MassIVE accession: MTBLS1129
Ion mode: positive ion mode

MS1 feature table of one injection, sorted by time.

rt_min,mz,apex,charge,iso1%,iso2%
2.26,536.805,2.7e4,2,52,-
2.26,303.160,2.1e4,-,-,-
2.26,266.648,1.9e4,-,-,-
2.26,605.310,1.6e4,2,60,-
2.26,532.289,1.4e4,1,28,-
2.26,390.213,1.3e4,-,-,-
2.26,303.410,1.2e4,-,-,-
2.26,576.253,1.1e4,-,-,-
2.26,597.326,8.3e3,2,64,-
2.26,624.285,7.6e3,2,67,-
2.26,416.524,7.6e3,3,64,-
2.26,398.548,7.3e3,3,66,-
2.26,616.302,7.0e3,2,57,-
2.26,436.744,6.3e3,-,-,-
2.26,403.879,3.4e4,3,60,-
2.26,285.622,1.1e4,-,-,-
2.26,461.246,7.4e3,-,-,-
2.27,502.251,7.1e3,-,-,-
2.27,318.177,5.0e4,3,47,-
2.27,142.976,2.4e4,-,-,-
2.27,330.824,1.2e4,3,44,-
2.27,495.730,1.1e4,2,48,-
2.27,312.170,9.3e3,3,58,-
2.27,251.629,7.5e3,-,-,-
2.27,451.265,6.1e3,1,36,-
2.28,555.792,7.5e3,1,26,-
2.28,181.072,1.1e4,-,-,-
2.29,366.193,2.8e4,3,56,-
2.29,359.657,2.2e4,-,-,-
2.29,557.784,1.3e4,2,52,-
2.29,240.108,8.9e3,3,45,-
2.29,207.112,7.4e3,-,-,-
2.29,255.945,1.0e4,-,-,-
2.29,558.283,7.6e3,2,36,-
2.29,427.904,6.4e3,-,-,-
2.30,298.098,1.8e4,1,13,-
2.30,392.706,9.6e3,2,34,-
2.30,392.957,8.7e3,-,-,-
2.30,440.757,8.7e3,-,-,-
2.30,136.061,6.9e3,-,-,-
2.30,272.933,6.9e3,-,-,-
2.30,294.173,6.3e3,3,48,-
2.30,239.149,1.2e4,-,-,-
2.30,347.690,1.2e4,-,-,-
2.30,345.149,7.2e3,-,-,-
2.30,230.138,5.8e3,-,-,-
2.31,428.229,2.8e4,3,64,-
2.31,566.256,3.5e4,2,53,-
2.31,641.838,2.8e4,2,69,-
2.31,440.875,1.6e4,3,63,-
2.31,597.314,1.0e4,2,62,-
2.31,546.787,9.3e3,-,-,-
2.31,390.493,8.7e3,3,59,-
2.31,660.805,7.6e3,2,70,-
2.31,346.858,7.6e3,-,-,-
2.31,585.232,5.7e3,-,-,-
2.32,295.074,2.0e4,-,-,-
2.32,537.790,2.0e4,2,50,-
2.32,490.250,1.7e4,1,20,-
2.32,334.158,1.2e4,-,-,-
2.32,449.689,6.3e3,2,38,-
2.32,629.361,3.0e4,1,27,-
2.32,348.177,2.4e4,-,-,-
2.32,673.326,1.4e4,1,26,-
2.32,217.080,6.9e3,-,-,-
2.33,651.342,1.5e4,-,-,-
2.33,346.219,1.4e4,-,-,-
2.33,372.999,8.8e3,-,-,-
2.33,289.049,3.5e4,1,17,-
2.33,227.078,3.4e4,-,-,-
2.33,142.065,3.4e4,-,-,-
2.33,130.064,3.0e4,-,-,-
2.33,447.134,2.0e4,-,-,-
2.33,243.044,1.9e4,-,-,-
2.33,680.361,1.6e4,1,37,-
2.33,160.076,1.5e4,-,-,-
2.33,306.038,1.4e4,1,13,-
2.33,91.054,9.3e3,-,-,-
2.33,243.685,8.6e3,-,-,-
2.33,615.318,7.5e3,-,-,-
2.33,273.071,7.1e3,-,-,-
2.33,341.013,7.0e3,-,-,-
2.33,702.342,6.6e3,1,36,-
2.34,622.328,1.1e4,-,-,-
2.34,284.068,9.1e3,-,-,-
2.34,622.075,8.5e3,2,92,-
2.34,302.082,6.0e3,-,-,-
2.34,498.065,7.1e3,-,-,-
2.34,337.184,6.4e3,3,52,-
2.35,414.910,1.7e4,-,-,-
2.35,416.243,2.7e4,-,-,-
2.35,590.315,2.3e4,2,38,-
2.35,590.068,1.7e4,2,92,-
2.35,472.453,9.8e3,-,-,-
2.35,574.680,7.8e3,-,-,-
2.35,472.253,7.8e3,-,-,-
2.35,435.211,7.3e3,-,-,-
2.35,472.653,6.8e3,-,-,-
2.36,708.362,3.4e4,1,7,-
2.36,708.612,2.8e4,-,-,-
2.36,566.890,2.7e4,-,-,-
2.36,567.094,1.8e4,-,-,-
2.36,566.690,1.6e4,-,-,-
2.36,325.521,1.4e4,3,61,-
2.36,708.862,1.3e4,-,-,-
2.36,487.777,1.1e4,-,-,-
2.36,567.290,1.0e4,-,-,-
2.36,717.846,7.8e3,2,62,-
2.36,574.285,7.1e3,-,-,-
2.36,529.280,7.0e3,-,-,-
2.36,574.687,7.0e3,-,-,-
2.36,594.811,6.2e3,-,-,-
2.36,717.595,6.1e3,2,109,-
2.36,368.128,5.9e3,-,-,-
2.37,708.107,1.9e4,1,29,-
2.37,487.769,1.1e4,-,-,-
2.37,574.478,8.9e3,-,-,-
2.37,324.137,6.4e3,-,-,-
2.37,529.270,5.9e3,-,-,-
2.37,386.629,1.9e4,2,38,-
2.37,734.299,1.8e4,-,-,-
2.37,298.172,9.8e3,-,-,-
2.37,410.226,8.6e3,2,41,-
2.38,577.263,7.9e3,1,36,-
2.38,441.329,7.5e3,1,27,-
2.38,272.933,6.6e3,-,-,-
2.38,335.853,6.1e3,-,-,-
2.38,372.218,8.3e3,2,48,-
2.39,114.091,1.7e4,-,-,-
2.39,400.973,8.0e3,-,-,-
2.39,239.966,5.9e3,-,-,-
2.39,534.292,1.3e4,3,90,-
2.39,419.559,1.1e4,3,76,-
2.39,401.223,8.3e3,-,-,-
2.39,509.611,7.9e3,3,86,-
2.40,573.303,2.7e4,2,63,-
2.40,449.689,8.1e3,-,-,-
2.40,692.381,7.0e3,-,-,-
2.40,437.261,3.2e4,2,43,-
2.40,459.245,7.9e3,-,-,-
2.40,395.190,6.0e3,3,62,-
2.41,367.192,6.8e3,-,-,-
2.41,480.576,5.8e3,3,79,-
2.41,466.923,8.1e3,3,78,-
2.41,360.681,7.9e3,-,-,-
2.41,346.224,7.4e3,-,-,-
2.41,269.160,6.5e3,-,-,-
2.41,472.928,5.7e3,3,76,-
2.42,663.334,4.2e4,2,68,-
2.42,455.211,3.7e4,3,67,-
2.42,332.171,3.6e4,-,-,-
2.42,341.658,3.4e4,-,-,-
2.42,261.143,3.0e4,-,-,-
2.42,332.424,2.4e4,-,-,-
2.42,437.574,2.3e4,3,64,-
2.42,341.908,2.2e4,-,-,-
2.42,442.772,1.7e4,3,51,-
2.42,655.851,1.5e4,2,73,-
2.42,596.321,1.1e4,2,62,-
2.42,265.143,1.1e4,-,-,-
2.42,450.550,9.6e3,3,42,-
2.42,327.918,8.4e3,2,34,-
2.42,368.226,8.2e3,-,-,-
2.42,674.322,7.4e3,2,119,-
2.42,357.213,6.7e3,-,-,-
2.42,407.216,6.2e3,-,-,-
2.42,676.087,5.8e3,2,119,-
2.42,332.175,3.3e4,-,-,-
2.42,450.214,2.5e4,-,-,-
2.42,457.221,2.2e4,2,44,-
2.42,443.561,2.1e4,-,-,-
2.42,441.200,1.7e4,2,43,-
2.42,448.574,1.2e4,3,68,-
2.42,682.301,1.0e4,1,31,-
2.42,676.334,9.6e3,2,41,-
2.42,273.657,9.5e3,-,-,-
2.42,328.169,8.2e3,-,-,-
2.42,449.883,7.7e3,-,-,-
2.42,450.703,7.5e3,-,-,-
2.42,337.916,7.5e3,-,-,-
2.42,400.160,6.0e3,-,-,-
2.43,476.716,1.9e4,2,47,-
2.43,429.470,1.5e4,2,45,-
2.43,429.721,1.5e4,-,-,-
2.43,393.721,1.1e4,-,-,-
2.43,461.568,8.4e3,-,-,-
2.43,553.277,7.5e3,-,-,-
2.43,558.286,7.0e3,-,-,-
2.43,601.318,6.7e3,-,-,-
2.43,553.618,6.5e3,3,59,-
2.43,485.727,6.4e3,-,-,-
2.43,272.936,6.3e3,-,-,-
2.43,439.204,6.0e3,-,-,-
2.43,408.724,5.9e3,-,-,-
2.43,438.960,5.7e3,2,44,-
2.43,549.750,4.4e4,2,52,-
2.43,366.837,3.6e4,3,55,-
2.43,572.291,2.3e4,3,79,-
2.43,379.486,1.7e4,3,53,-
2.43,485.217,1.1e4,-,-,-
2.43,378.186,7.6e3,-,-,-
2.43,530.286,6.6e3,3,87,-
2.43,568.727,6.2e3,2,64,-
2.43,434.213,5.9e3,-,-,-
2.44,283.175,2.2e4,-,-,-
2.44,686.316,4.3e4,-,-,-
2.44,155.155,4.0e4,1,9,-
2.44,703.361,2.6e4,1,29,7
2.44,362.636,2.3e4,-,-,-
2.44,371.156,1.6e4,2,36,-
2.44,504.937,9.7e3,3,110,-
2.44,381.608,7.6e3,-,-,-
2.44,513.266,6.1e3,-,-,-
2.45,368.127,1.9e4,-,-,-
2.45,548.945,2.3e4,3,80,-
2.45,324.137,1.9e4,1,18,-
2.45,359.228,1.9e4,-,-,-
2.45,255.945,9.9e3,-,-,-
2.45,421.453,6.1e3,-,-,-
2.46,336.144,2.9e4,-,-,-
2.46,335.896,4.3e4,2,27,-
2.46,670.779,2.9e4,2,58,-
2.46,460.175,2.4e4,3,74,-
2.46,442.199,2.0e4,3,77,-
2.46,408.170,1.9e4,2,36,-
2.46,418.729,1.8e4,2,47,-
2.46,615.252,1.5e4,1,32,-
2.46,662.793,1.4e4,2,69,-
2.46,343.648,1.2e4,-,-,-
2.46,345.382,1.1e4,2,28,-
2.46,674.687,1.0e4,3,122,-
2.46,435.090,1.0e4,3,52,-
2.46,681.771,9.9e3,2,73,-
2.46,454.847,9.5e3,-,-,-
2.46,428.870,8.8e3,3,68,-
2.46,500.231,8.5e3,2,54,-
2.46,436.203,7.6e3,-,-,-
2.46,452.847,7.5e3,-,-,-
2.46,515.759,6.6e3,-,-,-
2.46,455.513,6.4e3,-,-,-
2.46,472.820,6.3e3,-,-,-
2.46,345.634,6.0e3,-,-,-
2.47,461.247,3.8e4,3,74,-
2.47,417.245,3.7e4,1,23,-
2.47,506.520,3.5e4,-,-,-
2.47,617.325,3.4e4,1,28,6
2.47,443.690,3.1e4,2,46,-
2.47,506.269,3.0e4,2,66,-
2.47,686.291,2.3e4,-,-,-
2.47,405.216,1.4e4,-,-,-
2.47,405.418,1.3e4,-,-,-
2.47,689.751,1.2e4,2,62,-
2.47,309.169,1.2e4,2,38,-
2.47,363.139,1.1e4,-,-,-
2.47,507.018,9.9e3,-,-,-
2.47,486.288,8.7e3,-,-,-
2.47,646.845,7.5e3,2,74,-
2.47,515.752,7.1e3,2,83,-
2.47,413.006,5.7e3,-,-,-
2.48,488.284,4.8e4,1,19,-
2.48,353.654,4.5e4,2,30,-
2.48,706.296,3.0e4,2,71,-
2.48,691.370,2.2e4,2,66,-
2.48,483.853,2.2e4,-,-,-
2.48,465.881,2.1e4,3,117,-
2.48,479.203,2.1e4,-,-,-
2.48,458.774,1.7e4,3,43,-
2.48,484.181,1.6e4,-,-,-
2.48,698.314,1.5e4,2,78,-
2.48,316.137,1.2e4,3,48,-
2.48,725.270,1.2e4,2,69,-
2.48,535.749,1.1e4,2,58,-
2.48,473.899,1.0e4,3,94,-
2.48,405.619,8.9e3,-,-,-
2.48,757.323,8.2e3,1,37,-
2.48,516.005,7.7e3,2,64,-
2.48,596.320,7.6e3,2,65,-
2.48,473.703,7.5e3,-,-,-
2.48,478.863,7.5e3,-,-,-
2.48,484.519,6.6e3,-,-,-
2.48,717.786,5.9e3,2,66,-
2.48,353.907,3.4e4,-,-,-
2.48,304.162,2.2e4,-,-,-
2.48,534.741,1.8e4,-,-,-
2.48,535.249,9.8e3,-,-,-
2.48,479.711,7.6e3,-,-,-
2.48,379.168,7.5e3,2,46,-
2.49,715.836,5.0e4,2,77,-
2.49,367.911,1.7e4,2,34,-
2.49,590.140,1.5e4,1,28,-
2.49,295.573,1.4e4,-,-,-
2.49,734.808,9.3e3,2,79,-
2.49,350.874,7.6e3,3,71,-
2.49,301.120,6.8e3,-,-,-
2.49,377.392,6.4e3,-,-,-
2.49,370.207,2.2e4,3,64,-
2.49,505.267,1.2e4,3,66,-
2.49,771.874,1.0e4,2,96,-
2.49,503.190,7.4e3,-,-,-
2.49,160.042,6.0e3,-,-,-
2.50,174.021,4.9e4,1,8,-
2.50,520.241,4.4e4,3,83,-
2.50,760.881,3.6e4,2,73,-
2.50,522.291,2.0e4,2,53,-
2.50,128.018,1.9e4,-,-,-
2.50,779.854,1.7e4,2,82,-
2.50,443.258,8.6e3,-,-,-
2.50,554.800,8.2e3,2,49,-
2.50,514.913,8.2e3,-,-,-
2.50,399.923,6.7e3,-,-,-
2.50,515.584,6.2e3,-,-,-
2.50,126.998,6.1e3,-,-,-
2.50,400.174,5.8e3,-,-,-
2.50,496.576,2.9e4,3,72,-
2.50,657.807,1.0e4,2,65,-
2.50,252.094,9.8e3,-,-,-
2.50,507.591,7.2e3,3,75,-
2.50,533.224,6.9e3,-,-,-
2.51,352.221,1.4e4,2,33,-
2.51,438.873,1.1e4,3,72,-
2.51,451.522,5.9e3,-,-,-
2.51,585.374,1.1e4,1,35,-
2.51,451.751,1.1e4,2,42,-
2.52,241.979,3.7e4,-,-,-
2.52,316.054,2.7e4,-,-,-
2.52,386.170,2.2e4,-,-,-
2.52,198.939,2.0e4,-,-,-
2.52,120.080,8.2e3,-,-,-
2.52,429.204,2.2e4,-,-,-
2.52,314.345,1.8e4,-,-,-
2.53,417.244,4.3e4,1,20,-
2.53,521.734,3.8e4,2,53,-
2.53,622.291,3.5e4,1,26,-
2.53,528.557,3.2e4,3,55,-
2.53,842.375,3.2e4,1,41,-
2.53,745.381,3.0e4,-,-,-
2.53,504.579,3.0e4,3,72,-
2.53,396.669,2.8e4,-,-,-
2.53,457.213,2.5e4,2,45,-
2.53,548.532,2.4e4,3,87,-
2.53,398.169,2.1e4,2,72,-
2.53,913.412,2.1e4,-,-,-
2.53,304.161,2.0e4,-,-,-
2.53,541.207,2.0e4,3,50,-
2.53,543.207,1.9e4,3,86,-
2.53,688.361,1.8e4,1,35,-
2.53,525.235,1.8e4,3,68,-
2.53,787.850,1.7e4,2,49,-
2.53,528.222,1.6e4,-,-,-
2.53,314.544,1.5e4,-,-,-
2.53,411.651,1.4e4,-,-,-
2.53,806.316,1.3e4,2,80,-
2.53,411.899,1.3e4,-,-,-
2.53,537.880,9.9e3,-,-,-
2.53,568.537,9.0e3,3,70,-
2.53,383.442,8.8e3,-,-,-
2.53,398.920,8.2e3,-,-,-
2.53,564.601,7.9e3,3,92,-
2.53,407.654,7.3e3,-,-,-
2.53,394.175,6.9e3,-,-,-
2.53,540.867,6.8e3,-,-,-
2.53,822.288,6.6e3,2,74,-
2.53,379.184,6.4e3,-,-,-
2.53,544.207,6.1e3,-,-,-
2.53,539.211,5.8e3,-,-,-
2.53,745.375,2.5e4,-,-,-
2.53,589.318,1.6e4,-,-,-
2.53,557.753,1.5e4,-,-,-
2.53,396.419,1.3e4,-,-,-
2.53,761.312,9.7e3,-,-,-
2.53,402.914,8.7e3,-,-,-
2.53,484.880,8.3e3,-,-,-
2.53,540.703,7.6e3,-,-,-
2.53,407.904,7.5e3,-,-,-
2.53,400.130,7.4e3,-,-,-
2.53,314.745,6.4e3,-,-,-
2.53,360.192,5.9e3,-,-,-
2.53,811.302,5.8e3,2,66,-
2.54,613.784,3.8e4,2,53,-
2.54,521.270,3.7e4,-,-,-
2.54,307.393,2.6e4,-,-,-
2.54,397.076,2.6e4,3,42,-
2.54,307.644,1.9e4,-,-,-
2.54,437.752,1.5e4,2,47,-
2.54,463.755,1.4e4,2,47,-
2.54,814.302,1.4e4,2,105,-
2.54,605.794,1.2e4,2,69,-
2.54,874.497,1.2e4,-,-,-
2.54,456.725,1.0e4,-,-,-
2.54,632.750,9.6e3,2,54,-
2.54,304.821,8.5e3,3,72,-
2.54,422.507,7.9e3,-,-,-
2.54,307.900,6.1e3,-,-,-
2.54,624.765,6.1e3,2,78,-
2.54,918.459,5.7e3,-,-,-
2.54,460.924,4.6e4,3,72,-
2.54,690.881,1.9e4,2,65,-
2.54,415.879,1.2e4,-,-,-
2.54,820.901,1.2e4,2,87,-
2.54,263.138,1.1e4,-,-,-
